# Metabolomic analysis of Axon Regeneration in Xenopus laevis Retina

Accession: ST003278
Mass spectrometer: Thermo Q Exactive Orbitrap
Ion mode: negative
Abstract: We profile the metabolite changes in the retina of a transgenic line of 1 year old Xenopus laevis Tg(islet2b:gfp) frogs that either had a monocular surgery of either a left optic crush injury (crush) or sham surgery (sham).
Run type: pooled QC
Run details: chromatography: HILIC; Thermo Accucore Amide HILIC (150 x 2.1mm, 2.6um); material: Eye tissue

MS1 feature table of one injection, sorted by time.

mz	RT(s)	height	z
235.083	508	3.8e3	-
189.931	508	3.7e3	-
218.093	508	3.2e3	-
92.927	508	2.8e3	-
94.924	508	2.7e3	-
107.993	508	2.5e3	-
172.940	508	2.1e3	-
84.950	508	2.0e3	-
89.023	508	2.0e3	-
187.860	508	1.6e3	-
194.915	508	1.6e3	-
344.979	508	1.5e3	-
105.959	508	1.5e3	-
158.978	508	1.5e3	-
87.719	508	9.6e2	-
182.988	508	7.1e2	-
362.970	508	7.0e2	-
186.103	508	6.7e2	-
132.867	510	4.9e4	-
134.864	510	3.2e4	-
134.865	510	2.0e4	-
136.862	510	1.4e4	-
155.873	510	6.7e3	-
136.861	510	5.6e3	-
286.081	510	2.8e3	-
262.976	510	2.6e3	-
142.974	510	2.4e3	-
256.049	510	2.1e3	-
138.859	510	1.9e3	-
157.870	510	1.2e3	-
230.900	510	1.1e3	-
232.935	510	1.1e3	-
159.868	510	1.1e3	-
87.720	510	8.8e2	-
80.974	517	1.8e4	-
82.971	517	7.0e3	-
158.990	517	3.4e3	-
160.841	519	6.7e4	-
162.838	519	6.2e4	-
132.867	519	3.4e4	-
172.087	519	2.6e4	-
164.835	519	1.9e4	-
105.018	519	5.7e3	-
170.870	519	4.8e3	-
158.846	519	3.9e3	-
105.959	519	3.1e3	-
172.867	519	2.8e3	-
194.988	519	2.4e3	-
384.935	519	2.4e3	-
161.841	519	1.9e3	-
257.919	519	1.1e3	-
789.442	519	9.5e2	-
232.944	519	6.8e2	-
80.974	525	4.3e4	-
82.971	525	1.7e4	-
105.018	525	1.7e4	-
102.956	525	1.7e4	-
132.867	525	1.6e4	-
92.006	525	9.6e3	-
170.943	525	6.1e3	-
92.927	525	6.0e3	-
104.953	525	5.1e3	-
94.924	525	3.1e3	-
84.950	525	3.1e3	-
96.959	525	2.9e3	-
93.007	525	2.8e3	-
107.993	525	2.3e3	-
142.974	525	2.0e3	-
162.912	525	1.7e3	-
168.988	525	1.0e3	-
150.886	525	7.8e2	-
208.934	526	7.0e3	-
210.931	526	2.7e3	-
160.914	526	1.8e3	-
160.841	533	9.0e4	-
172.087	533	4.3e4	-
180.972	533	4.0e4	1
105.018	533	2.8e4	-
132.867	533	2.6e4	-
208.064	533	1.9e4	1
248.960	533	1.7e4	1
170.943	533	1.0e4	-
127.000	533	9.8e3	-
92.927	533	7.5e3	-
316.948	533	7.4e3	-
128.958	533	7.3e3	-
190.928	533	6.5e3	-
210.931	533	6.1e3	-
238.931	533	5.8e3	-
158.846	533	5.6e3	-
235.083	533	4.8e3	-
262.976	533	4.7e3	-
194.988	533	4.4e3	-
129.975	533	4.4e3	-
218.093	533	4.2e3	-
94.924	533	3.8e3	-
172.940	533	3.4e3	-
242.943	533	3.1e3	-
161.841	533	3.1e3	-
142.974	533	3.0e3	-
164.947	533	3.0e3	-
140.985	533	2.6e3	-
306.919	533	2.5e3	-
196.946	533	2.4e3	-
163.838	533	2.4e3	-
164.926	533	2.3e3	-
162.912	533	2.2e3	-
240.928	533	2.1e3	-
154.927	533	1.8e3	-
332.922	533	1.6e3	-
91.000	533	1.5e3	-
197.963	533	1.4e3	-
75.007	533	1.4e3	-
140.912	533	1.2e3	-
114.988	533	1.1e3	-
135.970	533	9.3e2	-
288.859	533	9.1e2	-
310.931	533	8.6e2	-
232.934	533	8.0e2	-
298.887	533	7.5e2	-
312.973	533	6.7e2	-
80.974	534	5.2e4	-
102.956	534	2.1e4	-
82.971	534	1.9e4	-
84.950	534	3.3e3	-
96.959	534	3.0e3	-
96.968	534	2.1e3	-
144.991	534	1.2e3	-
254.917	534	9.7e2	-
164.835	539	3.9e4	-
132.867	539	3.3e4	-
208.934	539	1.8e4	-
174.955	539	1.1e4	-
226.966	539	8.8e3	1
158.846	539	7.5e3	-
210.931	539	6.8e3	-
170.870	539	6.7e3	-
161.841	539	5.8e3	-
173.090	539	5.2e3	-
119.946	539	4.8e3	-
170.832	539	4.2e3	-
216.937	539	4.0e3	-
189.931	539	3.9e3	-
166.832	539	3.6e3	-
218.963	539	3.4e3	-
228.902	539	3.3e3	-
159.844	539	3.2e3	-
130.956	539	3.2e3	-
240.981	539	3.1e3	-
188.971	539	2.6e3	-
150.946	539	2.5e3	-
209.934	539	2.5e3	-
168.835	539	2.3e3	-
171.870	539	2.0e3	-
146.965	539	1.9e3	-
286.912	539	1.9e3	-
154.918	539	1.8e3	-
230.900	539	1.8e3	-
121.943	539	1.7e3	-
256.049	539	1.7e3	-
172.829	539	1.5e3	-
230.952	539	1.5e3	-
130.983	539	1.5e3	-
148.006	539	1.5e3	-
167.931	539	1.5e3	-
247.890	539	1.3e3	-
172.957	539	1.2e3	-
220.871	539	1.2e3	-
232.914	539	1.1e3	-
182.022	539	1.1e3	-
218.874	539	1.0e3	-
298.941	539	7.6e2	-
265.148	539	7.3e2	-
219.096	539	7.1e2	-
422.230	539	7.0e2	-
159.981	539	6.8e2	-
199.804	539	6.5e2	-
172.831	539	6.5e2	-
148.949	542	4.9e3	-
330.964	542	2.5e3	-
789.441	542	8.4e2	-
80.974	544	4.2e4	-
105.018	544	3.0e4	-
158.978	544	2.5e4	1
102.956	544	1.8e4	-
82.971	544	1.6e4	-
119.034	544	1.1e4	-
92.006	544	9.0e3	-
82.953	544	8.7e3	-
172.993	544	8.0e3	-
92.927	544	6.3e3	-
129.975	544	4.8e3	-
94.924	544	4.2e3	-
93.007	544	3.4e3	-
169.873	544	2.5e3	-
294.953	544	2.3e3	-
264.934	544	2.0e3	-
137.008	544	2.0e3	-
228.994	544	1.7e3	-
308.969	544	1.4e3	-
138.920	544	1.2e3	-
87.718	544	1.1e3	-
142.995	544	1.0e3	-
256.959	544	1.0e3	-
466.938	544	8.8e2	-
325.184	544	6.7e2	-
362.970	547	7.0e2	-
160.841	551	7.1e4	-
162.838	551	6.9e4	-
80.974	551	3.1e4	-
132.867	551	1.6e4	-
159.978	551	2.9e3	-
105.017	551	1.4e3	-
141.016	551	6.8e2	-
190.928	556	7.7e3	-
789.425	558	6.5e2	-
190.928	562	1.2e4	-
172.867	562	5.9e3	-
91.002	564	6.8e4	1
87.719	564	6.7e2	-
82.971	567	8.9e3	-
134.864	567	5.2e3	-
82.953	567	3.8e3	-
106.021	567	1.2e3	-
105.017	567	1.2e3	-
160.841	569	5.9e4	1
182.896	569	1.7e3	-
205.839	569	9.0e2	-
87.719	569	7.3e2	-
87.720	569	7.1e2	-
164.835	570	4.7e4	-
180.972	570	3.2e4	-
132.867	570	3.1e4	-
190.928	570	2.8e4	-
170.870	570	2.6e4	-
172.087	570	2.5e4	-
134.864	570	1.8e4	-
158.978	570	1.6e4	1
172.867	570	1.5e4	-
248.960	570	1.5e4	-
204.943	570	1.3e4	-
180.899	570	1.2e4	-
119.034	570	1.1e4	-
134.865	570	1.1e4	-
158.846	570	8.9e3	-
128.958	570	8.1e3	-
174.955	570	8.0e3	-
258.916	570	7.8e3	-
136.862	570	7.5e3	-
172.993	570	7.3e3	1
316.948	570	6.5e3	-
146.938	570	6.0e3	-
184.886	570	6.0e3	-
126.880	570	5.0e3	-
129.975	570	4.7e3	-
166.832	570	4.3e3	-
238.931	570	3.7e3	-
194.915	570	3.7e3	-
262.976	570	3.5e3	-
136.861	570	3.5e3	-
186.883	570	3.4e3	-
248.887	570	3.3e3	-
187.860	570	3.0e3	-
128.877	570	3.0e3	-
210.061	570	3.0e3	-
148.949	570	2.9e3	-
272.932	570	2.9e3	-
174.864	570	2.9e3	-
104.953	570	2.8e3	-
330.964	570	2.8e3	-
326.903	570	2.7e3	-
136.909	570	2.7e3	-
196.946	570	2.7e3	-
421.227	570	2.6e3	-
218.093	570	2.6e3	-
384.935	570	2.4e3	-
192.928	570	2.3e3	-
188.932	570	2.3e3	-
179.902	570	2.2e3	-
203.947	570	2.1e3	-
189.857	570	2.0e3	-
218.959	570	2.0e3	-
264.934	570	1.9e3	-
119.946	570	1.8e3	-
257.919	570	1.8e3	-
168.875	570	1.6e3	-
398.951	570	1.4e3	-
306.919	570	1.3e3	-
196.912	570	1.2e3	-
206.944	570	1.2e3	-
262.903	570	1.1e3	-
162.964	570	9.9e2	-
250.884	570	9.8e2	-
181.899	570	8.5e2	-
178.904	570	8.3e2	-
340.919	570	7.1e2	-
789.485	573	7.4e2	-
87.721	575	8.9e2	-
105.018	576	2.7e4	-
93.007	576	2.9e3	-
158.990	576	2.9e3	-
207.836	576	8.2e2	-
789.498	580	7.0e2	-
96.959	581	1.5e3	-
178.976	581	7.7e2	-
168.988	581	7.4e2	-
91.002	583	7.3e4	1
160.841	586	6.3e4	-
80.974	586	3.4e4	-
105.018	586	3.4e4	-
164.835	586	2.0e4	-
132.867	586	1.8e4	-
119.034	586	1.3e4	-
102.956	586	1.3e4	-
127.000	586	6.8e3	-
174.955	586	6.4e3	-
208.934	586	4.6e3	-
170.943	586	3.8e3	-
92.927	586	3.5e3	-
94.989	586	3.1e3	-
105.959	586	2.7e3	-
129.975	586	2.6e3	-
107.993	586	2.6e3	-
194.988	586	2.6e3	-
146.965	586	1.9e3	-
96.968	586	1.3e3	-
168.835	586	1.1e3	-
294.953	586	1.1e3	-
87.723	586	9.8e2	-
228.903	586	6.7e2	-
134.864	594	1.2e4	-
134.865	594	7.1e3	-
208.934	594	7.1e3	-
164.835	594	7.1e3	-
105.959	594	4.5e3	-
789.461	601	8.9e2	-
127.000	603	6.5e3	-
158.977	603	6.0e3	-
174.955	604	3.8e4	1
105.018	604	3.6e4	-
80.974	604	3.6e4	-
172.087	604	3.3e4	1
180.972	604	3.1e4	-
119.034	604	2.4e4	-
132.867	604	2.3e4	-
188.971	604	1.6e4	-
208.934	604	1.5e4	-
208.064	604	1.5e4	1
134.864	604	1.4e4	-
164.835	604	1.3e4	-
248.960	604	1.3e4	-
92.006	604	9.4e3	-
242.943	604	9.4e3	-
128.958	604	8.0e3	-
136.862	604	7.0e3	-
164.926	604	7.0e3	-
194.988	604	6.4e3	-
210.931	604	6.0e3	-
256.959	604	5.8e3	-
170.943	604	5.6e3	-
172.993	604	5.5e3	-
190.928	604	5.2e3	-
316.948	604	4.4e3	-
140.985	604	4.3e3	-
262.976	604	4.2e3	-
170.870	604	4.0e3	-
202.987	604	3.9e3	-
226.966	604	3.8e3	-
113.988	604	3.7e3	-
238.931	604	3.7e3	-
119.946	604	3.6e3	-
421.227	604	3.5e3	-
330.964	604	3.5e3	-
218.093	604	3.4e3	-
232.914	604	3.2e3	-
130.956	604	3.1e3	-
92.927	604	3.1e3	-
172.867	604	3.1e3	-
93.007	604	2.9e3	-
170.832	604	2.9e3	-
204.943	604	2.8e3	-
189.931	604	2.8e3	-
107.993	604	2.7e3	-
148.949	604	2.7e3	-
142.974	604	2.6e3	-
158.846	604	2.5e3	-
166.923	604	2.5e3	-
136.861	604	2.4e3	-
324.947	604	2.4e3	-
159.978	604	2.3e3	-
384.935	604	2.2e3	-
344.979	604	2.1e3	-
178.942	604	2.1e3	-
196.946	604	2.1e3	-
164.947	604	2.0e3	-
172.940	604	2.0e3	-
141.016	604	2.0e3	-
161.841	604	1.8e3	-
264.934	604	1.8e3	-
168.835	604	1.7e3	-
